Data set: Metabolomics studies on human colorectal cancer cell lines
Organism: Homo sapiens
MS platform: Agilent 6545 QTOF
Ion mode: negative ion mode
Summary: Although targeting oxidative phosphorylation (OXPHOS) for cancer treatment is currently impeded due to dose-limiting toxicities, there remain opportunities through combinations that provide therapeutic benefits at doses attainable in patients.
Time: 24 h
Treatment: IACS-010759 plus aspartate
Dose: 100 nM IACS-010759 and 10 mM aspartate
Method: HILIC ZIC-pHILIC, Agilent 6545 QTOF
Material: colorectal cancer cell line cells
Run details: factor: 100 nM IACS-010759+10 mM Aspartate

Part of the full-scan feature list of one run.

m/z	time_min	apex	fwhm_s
342.025	2.09	1.5e4	4
417.073	2.10	1.2e6	4
435.083	2.10	2.4e5	9
234.004	2.10	1.8e5	9
252.015	2.10	1.0e5	14
234.023	2.10	9.9e4	9
329.092	2.10	7.8e4	5
416.089	2.10	7.3e4	5
190.014	2.10	7.2e4	9
373.082	2.10	7.0e4	5
434.100	2.10	6.1e4	7
252.034	2.10	5.3e4	14
146.025	2.10	5.2e4	9
326.030	2.10	5.1e4	6
616.065	2.10	4.9e4	6
389.076	2.10	4.9e4	5
433.066	2.10	4.8e4	7
799.132	2.10	4.3e4	6
329.113	2.10	4.0e4	5
190.031	2.10	3.7e4	10
391.096	2.10	3.3e4	5
817.145	2.10	3.2e4	7
708.094	2.10	3.1e4	5
634.076	2.10	3.0e4	6
146.040	2.10	2.7e4	9
433.090	2.10	2.5e4	8
717.103	2.10	2.1e4	5
608.105	2.10	2.0e4	5
347.103	2.10	2.0e4	9
508.064	2.10	1.9e4	5
517.069	2.10	1.8e4	5
138.020	2.10	1.8e4	6
233.021	2.10	1.8e4	9
617.085	2.10	1.7e4	3
726.105	2.10	1.7e4	5
372.098	2.10	1.7e4	5
451.078	2.10	1.7e4	7
599.098	2.10	1.5e4	5
477.732	2.10	1.5e4	5
426.082	2.10	1.4e4	4
716.607	2.10	1.3e4	4
617.164	2.10	1.3e4	7
1016.132	2.10	1.3e4	5
390.107	2.10	1.3e4	5
652.088	2.10	1.3e4	8
164.035	2.10	1.2e4	12
298.035	2.10	1.1e4	6
547.080	2.10	1.1e4	5
326.050	2.11	2.4e4	8
252.998	2.12	2.4e4	14
344.042	2.12	1.8e4	11
560.874	2.29	1.3e4	70
417.096	2.70	2.5e4	4
131.013	2.92	1.5e4	45
778.518	3.11	1.2e4	5
865.501	3.19	2.7e4	19
473.281	3.21	7.9e4	20
465.303	3.23	4.0e4	23
473.305	3.23	3.7e4	21
773.532	3.23	1.5e4	30
909.547	3.24	4.2e4	25
859.532	3.24	2.8e4	29
867.544	3.24	2.8e4	28
915.594	3.24	1.5e4	23
699.496	3.24	1.1e4	34
885.548	3.25	1.3e5	22
887.561	3.25	6.3e4	26
786.528	3.25	3.1e4	38
911.561	3.25	3.1e4	24
897.586	3.25	1.6e4	26
655.420	3.25	1.6e4	20
838.552	3.25	1.3e4	38
858.523	3.25	1.3e4	28
890.583	3.25	1.3e4	26
907.532	3.25	1.1e4	23
883.532	3.26	6.7e4	24
833.517	3.26	4.0e4	26
895.574	3.26	2.3e4	26
881.518	3.26	2.2e4	23
810.527	3.26	1.9e4	40
417.095	3.26	1.3e4	6
835.533	3.27	9.7e4	29
861.548	3.27	9.2e4	26
863.563	3.27	9.2e4	26
834.526	3.27	5.6e4	34
869.559	3.27	3.3e4	26
760.514	3.27	2.9e4	39
910.551	3.27	2.4e4	26
871.577	3.27	1.8e4	31
807.498	3.27	1.7e4	28
913.576	3.27	1.5e4	24
747.516	3.28	4.0e4	28
857.518	3.28	2.4e4	26
843.562	3.28	1.5e4	39
761.531	3.28	1.5e4	56
893.564	3.28	1.2e4	28
814.557	3.29	2.4e4	39
860.535	3.29	1.5e4	28
529.461	3.29	1.3e4	26
535.518	3.29	1.1e4	30
647.616	3.29	1.1e4	34
788.544	3.30	2.4e5	40
816.571	3.30	3.8e4	46
868.565	3.30	3.1e4	34
842.571	3.30	2.2e4	41
894.582	3.30	1.8e4	32
802.567	3.30	1.8e4	38
772.530	3.30	1.6e4	21
876.623	3.30	1.1e4	49
774.540	3.32	4.3e4	37
812.542	3.32	2.2e4	36
563.549	3.32	1.3e4	34
807.541	3.32	1.2e4	31
870.581	3.33	2.4e4	35
896.589	3.33	1.5e4	33
620.597	3.33	1.5e4	27
562.502	3.33	1.3e4	32
850.588	3.33	1.2e4	11
748.526	3.34	5.3e4	35
700.525	3.34	2.5e4	45
762.521	3.34	1.8e4	40
720.495	3.34	1.8e4	32
339.198	3.34	1.7e4	49
728.554	3.34	1.4e4	47
892.577	3.34	1.1e4	31
742.538	3.35	4.3e4	39
844.590	3.35	3.1e4	42
866.551	3.35	2.7e4	30
874.616	3.35	2.4e4	39
281.267	3.35	1.7e4	37
872.614	3.35	1.6e4	41
820.569	3.36	1.7e5	42
536.505	3.36	9.4e4	32
766.538	3.36	7.2e4	39
744.552	3.36	4.2e4	45
819.552	3.36	3.5e4	43
793.544	3.36	3.2e4	45
776.555	3.36	2.8e4	38
646.612	3.36	2.4e4	32
806.578	3.36	2.3e4	45
716.517	3.36	2.2e4	45
714.501	3.36	1.4e4	31
325.204	3.36	1.4e4	23
846.585	3.37	8.8e4	41
648.628	3.37	3.9e4	32
746.510	3.37	3.9e4	33
750.540	3.37	3.2e4	39
722.510	3.37	2.8e4	39
716.550	3.37	1.6e4	44
700.555	3.37	1.4e4	15
832.586	3.37	1.2e4	43
848.600	3.38	7.0e4	47
804.576	3.38	1.7e4	41
726.540	3.38	1.4e4	43
698.551	3.38	1.1e4	36
818.556	3.39	6.1e4	39
283.263	3.39	4.1e4	38
283.282	3.39	2.0e4	39
873.643	3.39	1.1e4	43
792.542	3.41	6.9e4	41
794.554	3.41	3.5e4	45
281.247	3.41	3.3e4	39
701.529	3.41	1.4e4	41
751.544	3.41	1.4e4	43
822.576	3.42	2.8e4	44
325.184	3.42	2.8e4	49
714.544	3.42	2.3e4	42
840.548	3.42	1.3e4	37
724.518	3.43	1.6e4	44
826.674	3.43	1.3e4	41
265.147	3.44	1.2e4	12
327.232	3.44	1.1e4	34
795.557	3.45	1.5e4	47
417.095	3.46	1.2e4	5
255.232	3.48	3.4e4	36
255.251	3.48	1.7e4	37
623.152	3.48	1.2e4	36
715.548	3.48	1.1e4	39
764.555	3.50	6.1e4	60
311.167	3.52	3.6e4	43
323.149	3.53	2.5e4	31
267.159	3.53	2.1e4	34
279.159	3.53	1.6e4	33
323.170	3.54	1.2e4	32
772.535	3.54	1.1e4	9
763.559	3.55	1.1e5	60
295.154	3.55	3.7e4	21
207.138	3.55	1.5e4	22
295.176	3.56	2.0e4	19
267.179	3.56	1.1e4	28
765.564	3.58	2.9e4	55
235.169	3.59	1.8e4	23
271.138	3.59	1.5e4	18
293.196	3.60	6.8e4	23
271.118	3.60	2.7e4	18
293.175	3.61	1.3e5	21
236.105	3.61	1.1e4	18
221.154	3.63	1.5e4	22
309.170	3.64	3.9e4	25
309.190	3.64	1.9e4	16
